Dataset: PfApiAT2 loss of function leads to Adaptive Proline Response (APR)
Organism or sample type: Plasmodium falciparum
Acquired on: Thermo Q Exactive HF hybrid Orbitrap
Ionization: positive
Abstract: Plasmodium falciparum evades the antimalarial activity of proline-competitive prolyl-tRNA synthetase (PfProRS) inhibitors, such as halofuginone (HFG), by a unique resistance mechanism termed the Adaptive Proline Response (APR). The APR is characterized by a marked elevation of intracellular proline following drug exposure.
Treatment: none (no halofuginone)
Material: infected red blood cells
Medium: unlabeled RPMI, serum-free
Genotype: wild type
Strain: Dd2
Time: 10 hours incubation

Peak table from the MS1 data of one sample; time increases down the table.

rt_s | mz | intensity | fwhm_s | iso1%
891 | 797.211 | 3.2e5 | 2 | -
891 | 721.239 | 3.1e5 | 1 | -
891 | 757.549 | 2.7e5 | 1 | -
891 | 757.199 | 4.5e5 | 1 | -
891 | 757.349 | 3.8e5 | 3 | -
892 | 796.894 | 3.7e5 | 4 | -
892 | 129.139 | 1.0e6 | 18 | -
893 | 721.383 | 3.6e5 | 1 | -
893 | 796.949 | 2.6e5 | 3 | -
894 | 186.213 | 3.9e5 | 7 | -
894 | 72.081 | 3.8e5 | 3 | -
894 | 798.264 | 3.2e5 | 1 | -
894 | 757.449 | 2.9e5 | 3 | -
895 | 721.287 | 3.5e5 | 1 | -
895 | 72.081 | 3.2e5 | 1 | -
896 | 757.400 | 3.6e5 | 3 | -
896 | 129.139 | 1.1e6 | 5 | -
896 | 797.053 | 4.5e5 | 2 | -
896 | 797.105 | 3.7e5 | 2 | -
897 | 797.210 | 3.0e5 | 2 | -
897 | 797.369 | 2.8e5 | 1 | 61
897 | 721.382 | 3.3e5 | 2 | -
898 | 72.081 | 3.7e5 | 2 | -
898 | 797.262 | 3.1e5 | 1 | 35
898 | 118.086 | 8.4e5 | 31 | -
898 | 796.945 | 2.9e5 | 2 | -
899 | 125.986 | 8.9e5 | 3 | -
899 | 186.213 | 4.7e5 | 8 | -
900 | 757.249 | 4.7e5 | 2 | -
900 | 72.081 | 4.4e5 | 5 | -
900 | 721.286 | 2.9e5 | 2 | -
900 | 721.333 | 3.3e5 | 3 | -
901 | 721.239 | 2.9e5 | 7 | -
902 | 797.158 | 3.6e5 | 1 | -
902 | 118.086 | 9.6e5 | 3 | -
902 | 757.499 | 2.7e5 | 2 | 43
903 | 797.315 | 2.8e5 | 2 | -
903 | 721.285 | 3.3e5 | 2 | -
904 | 186.213 | 4.6e5 | 8 | -
904 | 72.081 | 4.0e5 | 2 | -
905 | 187.218 | 2.9e5 | 5 | -
905 | 129.139 | 1.5e6 | 13 | -
905 | 141.958 | 1.5e6 | 8 | -
905 | 125.986 | 1.1e6 | 10 | -
905 | 757.297 | 4.8e5 | 1 | -
905 | 797.001 | 2.8e5 | 2 | 40
905 | 757.199 | 3.3e5 | 3 | -
907 | 72.081 | 4.1e5 | 2 | -
908 | 72.081 | 4.2e5 | 1 | -
909 | 797.209 | 3.9e5 | 1 | -
909 | 757.300 | 3.2e5 | 2 | -
909 | 797.157 | 3.0e5 | 4 | -
909 | 757.250 | 3.9e5 | 1 | -
909 | 721.286 | 3.6e5 | 1 | 37
910 | 757.149 | 3.3e5 | 3 | -
910 | 118.086 | 9.2e5 | 8 | -
910 | 72.081 | 3.8e5 | 3 | -
910 | 118.065 | 6.3e5 | 7 | -
910 | 757.500 | 3.9e5 | 2 | -
911 | 104.107 | 5.2e5 | 1 | -
912 | 757.351 | 3.2e5 | 1 | -
912 | 141.958 | 1.2e6 | 2 | -
912 | 118.086 | 8.5e5 | 1 | -
913 | 118.086 | 8.8e5 | 2 | -
913 | 186.213 | 4.8e5 | 16 | -
914 | 129.139 | 1.4e6 | 4 | -
914 | 797.000 | 3.2e5 | 3 | -
915 | 182.985 | 1.9e6 | 75 | -
915 | 184.986 | 2.7e5 | 1 | -
915 | 141.958 | 2.5e6 | 4 | 3
916 | 118.086 | 9.8e5 | 3 | -
916 | 72.081 | 4.5e5 | 5 | -
916 | 125.986 | 1.0e6 | 9 | -
916 | 124.087 | 3.0e5 | 45 | -
917 | 72.081 | 4.8e5 | 2 | -
918 | 797.106 | 2.9e5 | 2 | -
918 | 118.086 | 9.3e5 | 2 | -
919 | 141.958 | 1.6e6 | 8 | -
920 | 72.081 | 4.6e5 | 2 | -
920 | 757.048 | 3.2e5 | 1 | -
920 | 118.065 | 6.2e5 | 13 | -
920 | 757.400 | 3.1e5 | 3 | -
920 | 797.210 | 3.1e5 | 1 | 32
921 | 125.986 | 9.2e5 | 11 | -
921 | 757.350 | 3.1e5 | 4 | 53
921 | 118.086 | 9.6e5 | 5 | -
921 | 186.213 | 4.9e5 | 8 | -
922 | 131.162 | 5.8e5 | 49 | -
922 | 72.081 | 4.7e5 | 3 | -
922 | 186.214 | 4.6e5 | 10 | -
923 | 721.333 | 2.8e5 | 5 | -
924 | 757.299 | 3.8e5 | 2 | 33
924 | 186.213 | 5.0e5 | 5 | -
924 | 72.081 | 4.3e5 | 5 | -
925 | 214.079 | 4.6e5 | 87 | -
925 | 757.248 | 3.0e5 | 2 | -
926 | 118.086 | 9.3e5 | 2 | -
927 | 757.350 | 2.9e5 | 3 | -
927 | 797.105 | 2.8e5 | 3 | -
927 | 118.065 | 6.5e5 | 15 | -
927 | 186.213 | 5.3e5 | 11 | -
928 | 118.086 | 9.6e5 | 3 | -
928 | 187.218 | 2.9e5 | 8 | -
929 | 129.139 | 1.5e6 | 21 | -
929 | 72.081 | 4.5e5 | 3 | -
930 | 118.086 | 9.9e5 | 1 | -
931 | 757.249 | 3.9e5 | 2 | 77
932 | 797.052 | 3.6e5 | 2 | -
932 | 797.158 | 3.0e5 | 1 | -
933 | 118.086 | 9.0e5 | 2 | -
934 | 797.211 | 2.9e5 | 2 | -
934 | 72.081 | 5.0e5 | 9 | -
934 | 124.087 | 2.9e5 | 11 | -
934 | 758.300 | 2.8e5 | 2 | -
934 | 187.218 | 2.7e5 | 2 | -
935 | 104.107 | 4.7e5 | 1 | -
936 | 757.399 | 2.9e5 | 3 | -
936 | 186.214 | 5.6e5 | 11 | -
937 | 129.139 | 1.4e6 | 1 | -
937 | 186.213 | 4.9e5 | 7 | -
938 | 186.214 | 4.7e5 | 7 | -
938 | 187.218 | 2.8e5 | 3 | -
938 | 757.301 | 3.4e5 | 1 | -
939 | 118.086 | 9.9e5 | 5 | -
939 | 721.236 | 2.8e5 | 2 | -
939 | 124.087 | 3.1e5 | 13 | -
939 | 757.250 | 4.1e5 | 2 | -
939 | 797.156 | 2.8e5 | 1 | -
940 | 757.448 | 3.2e5 | 3 | 35
941 | 118.086 | 9.9e5 | 1 | -
941 | 797.053 | 4.3e5 | 1 | -
943 | 186.228 | 4.5e5 | 13 | -
943 | 118.065 | 6.3e5 | 6 | -
943 | 757.150 | 2.6e5 | 5 | -
944 | 797.106 | 3.8e5 | 1 | -
944 | 186.213 | 4.9e5 | 3 | -
945 | 757.299 | 3.3e5 | 4 | -
946 | 187.218 | 2.8e5 | 8 | -
946 | 72.081 | 4.9e5 | 9 | -
947 | 118.086 | 1.0e6 | 7 | -
947 | 186.213 | 5.0e5 | 5 | -
947 | 84.960 | 4.2e5 | 40 | -
947 | 796.999 | 3.3e5 | 1 | -
948 | 796.948 | 2.8e5 | 1 | -
948 | 757.150 | 3.4e5 | 1 | -
948 | 796.998 | 3.4e5 | 2 | -
949 | 125.986 | 9.7e5 | 5 | -
949 | 186.213 | 5.5e5 | 8 | -
949 | 757.301 | 3.3e5 | 2 | -
951 | 112.112 | 3.6e5 | 66 | -
952 | 125.986 | 9.5e5 | 2 | 5
953 | 721.191 | 2.8e5 | 4 | -
953 | 124.087 | 2.9e5 | 7 | -
954 | 797.105 | 3.3e5 | 5 | -
954 | 125.986 | 1.1e6 | 3 | -
954 | 72.081 | 5.2e5 | 2 | -
955 | 187.218 | 2.8e5 | 2 | -
955 | 118.087 | 9.2e5 | 3 | -
957 | 334.310 | 2.3e6 | 90 | 25
957 | 284.331 | 5.3e5 | 78 | -
957 | 721.239 | 2.8e5 | 1 | -
958 | 187.218 | 2.7e5 | 3 | -
959 | 129.139 | 1.6e6 | 23 | -
959 | 124.087 | 3.0e5 | 5 | -
